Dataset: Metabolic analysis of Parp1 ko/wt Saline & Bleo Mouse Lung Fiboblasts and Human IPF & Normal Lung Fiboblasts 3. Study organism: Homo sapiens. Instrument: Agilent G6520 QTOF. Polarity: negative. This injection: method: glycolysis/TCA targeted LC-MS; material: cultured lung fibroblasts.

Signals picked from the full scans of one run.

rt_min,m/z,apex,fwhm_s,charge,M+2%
17.02,155.946,6.0e2,45,-,-
17.02,310.900,5.5e2,15,-,-
17.02,939.995,5.0e2,25,-,-
17.04,130.087,6.0e2,59,-,-
17.04,978.987,5.2e2,13,-,-
17.05,257.818,6.8e2,59,-,-
17.05,470.252,6.5e2,13,-,-
17.05,162.838,6.0e2,13,-,-
17.07,1080.007,6.2e2,89,-,-
17.07,728.994,5.4e2,47,-,-
17.07,156.945,5.0e2,24,-,-
17.09,138.971,1.0e3,19,-,-
17.10,176.894,6.3e2,5,-,-
17.12,1005.969,8.3e2,55,-,-
17.12,498.968,6.9e2,8,-,-
17.12,311.169,5.9e2,25,-,-
17.12,940.008,5.6e2,22,-,-
17.12,174.052,5.5e2,9,-,-
17.12,229.015,5.2e2,7,-,-
17.13,312.903,1.0e3,13,-,-
17.13,255.822,7.4e2,10,-,-
17.13,306.998,7.1e2,17,-,-
17.15,531.088,9.9e2,10,-,-
17.15,325.005,8.1e2,10,-,-
17.15,267.051,5.7e2,6,-,-
17.17,227.201,8.7e2,28,-,-
17.17,322.999,7.5e2,10,-,-
17.17,525.066,5.9e2,10,-,-
17.17,269.244,5.7e2,6,-,-
17.17,305.025,5.5e2,8,-,-
17.17,198.994,5.4e2,13,-,-
17.18,348.905,9.9e2,14,-,-
17.20,356.987,8.6e2,11,-,-
17.20,255.819,8.4e2,14,-,-
17.22,171.102,8.9e2,24,-,-
17.22,208.068,8.0e2,16,-,-
17.22,176.898,6.9e2,10,-,-
17.22,263.050,5.6e2,6,-,-
17.23,290.947,8.2e2,8,-,-
17.23,1063.020,6.5e2,141,-,-
